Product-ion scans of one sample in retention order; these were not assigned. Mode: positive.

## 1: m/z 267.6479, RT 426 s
Peak m/z	Relative (%)
86.093	14
88.039	40
93.103	7
97.103	9
106.048	7
112.995	13
118.921	17
131.003	12
136.933	20
139.033	8
154.942	18
176.146	7
184.072	100
184.215	7
185.074	7
192.961	11
198.969	12
210.969	12
212.963	11
224.086	8
228.977	17
240.102	43
249.147	15
254.992	10

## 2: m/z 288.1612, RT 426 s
Peak m/z	Relative (%)
88.038	55
88.076	20
118.921	30
136.933	62
167.045	25
172.952	100
174.092	21
180.931	19
184.073	42
192.953	58
210.971	19
228.979	79
233.176	23
240.099	65
240.974	27
244.268	30
246.959	19
246.992	30
255.800	19
255.893	21
257.128	19
258.048	36
265.134	18
269.748	24
271.938	20
274.116	21
274.149	18
276.150	40
277.157	35
278.130	19
278.151	18
280.103	28
280.821	25
285.865	18

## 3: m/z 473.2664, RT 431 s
Peak m/z	Relative (%)
118.926	10
120.965	13
136.923	5
149.097	5
154.940	10
172.953	12
176.996	5
190.960	9
192.966	7
193.926	6
195.005	14
196.012	5
210.967	5
228.979	8
252.919	6
270.929	6
277.949	5
308.949	9
313.277	47
326.955	14
364.970	9
382.982	9
393.169	6
402.805	7
415.226	15
433.235	100
434.239	9
442.744	13
443.740	5
449.196	22
451.746	28
452.254	15
455.204	8
467.217	22
470.328	12
473.267	59

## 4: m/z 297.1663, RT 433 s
Peak m/z	Relative (%)
86.093	20
97.102	33
104.111	27
127.145	19
158.038	22
178.044	19
184.074	49
186.041	26
196.931	24
198.971	25
199.943	20
214.945	40
216.978	32
239.236	39
240.108	39
256.005	54
257.006	26
258.001	34
259.036	25
267.890	22
274.014	35
275.251	22
275.871	20
276.857	25
276.889	23
277.155	100
284.118	20
285.147	31
286.164	46

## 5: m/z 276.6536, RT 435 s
Peak m/z	Relative (%)
86.097	26
95.087	37
104.106	100
109.100	41
123.082	28
123.119	25
131.004	38
136.928	27
149.010	28
150.038	32
154.943	28
157.995	37
161.093	27
165.034	31
165.051	34
181.970	29
184.075	67
196.931	43
203.109	72
206.912	25
210.970	47
216.975	27
219.142	35
221.115	47
228.976	40
230.960	27
242.019	31
246.997	34
247.766	26
255.999	38
268.151	28

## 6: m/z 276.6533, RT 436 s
Peak m/z	Relative (%)
97.061	25
104.106	77
112.993	30
118.922	35
134.994	28
135.040	23
135.118	23
136.929	24
161.090	63
164.005	20
165.059	25
167.042	31
184.072	53
190.972	32
198.958	27
216.980	29
221.115	100
222.127	31
228.969	38
232.976	22
240.099	42
240.243	21
244.013	25
258.042	26
268.151	43

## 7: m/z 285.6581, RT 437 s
Peak m/z	Relative (%)
83.083	14
104.107	15
112.994	13
123.082	17
128.064	15
129.975	14
136.932	12
147.923	13
148.110	77
149.013	27
150.036	20
153.930	17
154.941	26
167.023	18
180.958	13
184.074	100
188.925	21
198.955	15
210.969	15
252.838	23
253.168	18
268.841	15
273.002	15
276.951	25
277.154	63

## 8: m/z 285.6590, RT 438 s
Peak m/z	Relative (%)
84.090	31
95.083	27
97.090	27
98.986	25
99.113	21
113.062	36
131.004	23
136.930	66
148.113	34
154.943	34
172.110	23
180.959	26
183.113	25
184.036	38
184.075	45
198.963	23
228.984	25
234.990	31
239.237	31
240.037	40
240.096	69
240.957	39
243.277	58
244.273	42
255.995	31
259.111	39
263.009	26
268.304	100
276.774	29

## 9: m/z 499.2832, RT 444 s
Peak m/z	Relative (%)
104.107	22
125.002	7
136.931	7
154.943	9
184.074	84
192.957	7
195.006	6
210.966	7
228.984	5
246.990	5
313.276	9
339.290	25
340.292	5
357.235	4
441.238	13
442.239	6
457.200	7
458.214	4
459.248	45
460.252	11
468.753	18
469.254	11
469.760	4
475.214	70
476.217	15
477.762	6
478.266	7
478.330	6
493.223	9
496.339	100
497.341	37
499.284	95

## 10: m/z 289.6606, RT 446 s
Peak m/z	Relative (%)
83.084	47
85.091	25
93.071	35
112.994	25
140.068	25
154.953	33
162.866	31
163.983	32
167.147	26
199.023	50
228.977	25
240.101	100
241.131	47
247.254	26
252.957	53
255.997	47
265.269	26
270.135	29
272.138	55
278.968	27
281.169	44
288.120	32

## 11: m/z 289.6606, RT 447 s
Peak m/z	Relative (%)
86.099	22
104.110	46
118.920	24
126.996	22
131.006	23
135.116	40
145.022	24
178.050	23
179.015	26
184.075	100
185.079	36
187.135	26
194.022	23
203.054	24
213.008	23
214.943	26
240.096	87
252.957	33
256.005	56
257.004	32
259.012	22
260.108	28
265.251	44
277.150	24
280.051	24
280.133	24
281.166	27
282.125	25
288.111	23
288.149	28

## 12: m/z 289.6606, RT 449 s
Peak m/z	Relative (%)
86.095	17
93.071	16
104.105	34
141.020	12
144.978	11
149.012	24
149.138	15
154.995	11
165.034	17
181.024	14
184.075	50
189.007	11
214.935	26
237.992	19
240.099	100
241.099	13
252.952	23
254.985	14
256.005	47
258.000	12
265.256	12
266.270	14
270.017	18
270.959	31
281.152	17
288.140	22

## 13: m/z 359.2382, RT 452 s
Peak m/z	Relative (%)
85.016	9
92.032	8
95.087	16
104.106	5
116.052	12
135.114	7
145.063	9
162.024	8
164.067	6
165.066	13
176.062	10
181.179	13
184.074	7
195.141	6
198.218	13
199.225	13
209.157	9
210.222	8
213.173	7
256.209	70
257.221	8
270.226	8
276.952	7
280.255	6
290.166	10
291.170	7
295.215	10
296.218	6
296.242	8
313.109	10
315.262	6
317.971	9
342.205	16
342.240	25
343.257	16
359.237	100

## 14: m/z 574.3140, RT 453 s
Peak m/z	Relative (%)
147.118	21
163.020	14
173.019	33
174.130	15
180.025	13
184.074	72
212.872	14
245.848	21
260.153	13
269.139	16
282.279	21
284.296	16
287.269	14
298.228	14
304.294	17
315.268	50
330.289	15
347.218	16
389.301	100
402.299	33
431.371	13
468.278	13
488.287	13
504.233	18
513.229	20
514.161	15
522.362	13
525.734	16
527.346	13
535.185	16
541.218	13
550.693	16
556.294	20
572.361	40
572.417	53
574.309	50

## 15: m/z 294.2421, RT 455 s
Peak m/z	Relative (%)
86.099	8
105.068	14
121.105	20
136.925	20
154.940	18
163.146	14
171.998	10
172.957	9
173.924	10
175.148	12
180.093	11
180.148	12
184.069	10
188.055	11
190.968	10
211.973	10
220.112	13
230.978	8
240.089	17
241.196	10
254.980	9
259.207	14
266.993	16
277.211	11
285.066	9
285.130	14
290.238	9
292.224	9
292.306	10
294.242	100

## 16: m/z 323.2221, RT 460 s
Peak m/z	Relative (%)
83.051	7
85.027	10
101.000	5
129.020	9
129.053	12
130.062	11
140.110	6
145.100	9
161.100	5
165.057	6
175.114	6
183.139	5
184.073	8
193.109	16
203.106	6
216.972	7
221.120	69
222.119	10
222.977	7
238.869	5
239.129	8
261.067	6
267.159	11
273.947	5
277.179	26
279.090	11
281.251	6
285.144	9
287.099	5
292.088	6
301.691	7
303.225	5
310.865	16
321.190	9
321.248	22
323.225	100

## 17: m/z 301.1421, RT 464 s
Peak m/z	Relative (%)
83.081	4
103.036	3
107.060	2
109.102	4
116.896	6
119.083	4
120.065	5
128.064	3
141.940	3
149.142	5
156.092	2
167.071	5
175.145	3
176.942	3
182.847	6
184.074	4
187.138	3
215.019	3
223.015	3
236.835	4
240.831	3
243.031	4
245.081	5
254.001	3
272.966	4
281.109	4
282.245	4
283.209	3
285.244	2
291.161	4
294.167	5
296.913	4
296.981	4
297.079	5
301.142	100

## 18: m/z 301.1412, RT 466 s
Peak m/z	Relative (%)
83.086	5
86.059	6
91.057	4
102.052	6
112.956	5
114.053	10
120.055	3
136.930	4
158.017	3
169.103	4
172.949	5
239.202	4
240.097	3
240.983	8
242.952	8
244.266	7
244.748	8
245.060	5
246.986	4
251.191	4
254.247	19
255.233	5
258.109	3
259.004	4
264.247	10
266.850	4
271.913	5
272.734	7
276.255	5
280.812	4
282.244	26
283.256	10
287.950	2
297.073	4
299.192	2
301.143	100

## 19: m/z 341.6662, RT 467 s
Peak m/z	Relative (%)
85.098	44
86.059	35
97.103	31
110.104	40
136.931	53
141.127	28
144.020	28
154.943	94
169.029	40
180.953	34
184.073	97
188.101	34
192.958	42
210.967	40
238.253	35
239.996	28
248.930	29
248.994	27
256.814	42
258.004	73
266.949	51
294.172	48
294.962	52
301.130	69
303.167	33
304.923	27
306.001	61
314.033	72
316.997	34
320.115	34
320.145	48
325.656	34
330.687	34
332.671	100
333.135	40
335.004	30

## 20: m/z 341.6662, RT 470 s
Peak m/z	Relative (%)
81.069	37
97.027	28
99.116	28
109.100	42
118.922	26
136.931	39
150.039	28
159.031	68
160.032	36
160.987	31
161.962	27
163.073	30
172.952	35
184.072	56
190.963	26
216.003	33
222.006	49
243.989	42
248.037	30
254.017	25
258.005	26
264.268	76
265.253	35
274.943	34
278.113	30
279.899	30
288.923	25
294.959	30
301.121	57
301.145	73
303.303	34
306.157	26
323.669	61
333.661	41
338.743	41
341.664	100

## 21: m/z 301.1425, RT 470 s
Peak m/z	Relative (%)
88.038	7
118.922	13
127.148	8
154.943	7
155.089	8
167.016	7
169.013	9
172.953	7
174.961	5
228.979	8
229.090	7
229.979	9
245.267	6
246.989	6
249.258	6
254.238	6
259.981	24
266.796	13
270.142	12
282.281	8
283.172	5
283.266	14
292.136	3
299.172	9
299.209	9
299.352	4
301.139	100

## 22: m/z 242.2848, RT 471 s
Peak m/z	Relative (%)
183.016	7
189.107	10
194.989	7
219.018	9
231.037	7
242.282	100

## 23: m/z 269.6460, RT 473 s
Peak m/z	Relative (%)
90.054	20
98.103	19
123.114	21
133.066	25
182.012	14
184.113	39
189.126	19
190.035	15
205.999	16
212.141	19
225.081	19
228.235	43
228.763	25
229.017	14
229.081	30
235.072	28
236.091	23
239.149	28
239.930	15
242.955	15
244.265	100
245.949	16
254.100	18
254.248	64

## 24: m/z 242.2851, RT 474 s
Peak m/z	Relative (%)
85.103	10
98.987	6
113.131	4
171.117	2
181.072	6
211.196	5
219.096	6
224.082	4
224.127	5
242.287	100

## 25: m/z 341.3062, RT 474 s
Peak m/z	Relative (%)
81.068	5
85.049	3
85.097	5
86.107	5
89.056	6
97.098	6
104.085	7
119.086	7
148.074	3
152.063	5
156.084	5
167.018	6
177.921	3
184.074	15
185.077	6
238.915	6
246.992	5
254.118	6
256.020	5
256.270	4
264.270	25
272.903	4
285.213	8
286.283	9
289.284	4
291.961	4
297.036	7
302.668	9
303.290	4
307.255	4
311.230	9
322.656	5
339.122	3
339.259	7
339.301	7
341.305	100

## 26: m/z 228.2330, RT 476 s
Peak m/z	Relative (%)
84.960	8
102.093	19
102.947	9
116.970	9
140.048	13
142.999	9
145.099	8
148.979	11
150.965	9
165.094	8
181.068	5
191.185	9
205.028	7
211.024	11
212.887	11
228.233	100

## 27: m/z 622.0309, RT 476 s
Peak m/z	Relative (%)
184.072	3
186.017	3
197.049	3
219.001	3
232.991	4
245.939	4
247.949	4
250.911	4
276.090	3
289.949	10
309.950	5
310.023	3
311.948	5
317.010	3
318.941	4
319.170	3
320.944	3
322.183	3
331.960	4
341.301	5
343.258	5
357.061	6
455.981	4
475.997	5
477.982	3
517.041	3
556.466	4
558.020	4
605.377	3
614.719	3
618.241	4
619.374	4
619.450	4
620.326	4
620.374	5
622.031	100

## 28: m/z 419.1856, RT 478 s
Peak m/z	Relative (%)
83.088	11
86.048	12
97.026	13
104.107	10
129.089	20
142.053	13
148.058	12
155.002	10
162.948	17
171.069	17
173.005	11
183.950	11
184.069	58
187.004	10
235.054	17
236.873	10
265.275	11
276.048	10
286.069	17
293.136	13
326.869	12
342.232	10
354.680	12
357.128	10
359.246	14
362.265	11
362.749	11
362.769	13
380.287	15
410.859	16
415.291	19
416.249	13
416.753	12
417.243	14
417.268	14
419.184	100

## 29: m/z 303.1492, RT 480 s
Peak m/z	Relative (%)
85.100	17
88.040	91
99.119	12
106.049	27
118.918	31
125.002	14
136.932	78
148.032	10
154.941	82
172.953	100
184.071	17
190.963	79
192.960	35
195.973	11
210.972	46
213.987	11
228.980	68
240.100	50
241.111	11
241.975	18
246.990	60
267.984	13
283.140	24
286.000	18
291.175	17
292.132	29
293.935	12
299.675	26
301.151	34

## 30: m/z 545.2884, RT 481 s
Peak m/z	Relative (%)
88.039	13
104.104	7
106.051	31
121.067	9
123.119	9
136.931	9
146.983	14
172.951	9
184.074	56
195.005	6
210.970	17
228.978	19
246.992	7
308.943	10
341.307	100
342.308	17
421.278	10
443.254	11
461.268	31
462.269	13
477.228	24
478.239	8
487.280	16
493.293	10
495.238	37
496.242	7
498.955	7
500.807	9
501.766	10
501.792	11
524.370	16
525.383	8
526.313	17
534.246	10
536.281	10
545.289	40

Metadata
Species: Mus musculus
Mass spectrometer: maXis
Study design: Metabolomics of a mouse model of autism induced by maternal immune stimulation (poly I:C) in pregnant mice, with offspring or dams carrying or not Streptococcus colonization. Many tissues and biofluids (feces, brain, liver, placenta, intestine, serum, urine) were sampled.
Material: fetal intestine
Treatment: poly I:C, Streptococcus
Data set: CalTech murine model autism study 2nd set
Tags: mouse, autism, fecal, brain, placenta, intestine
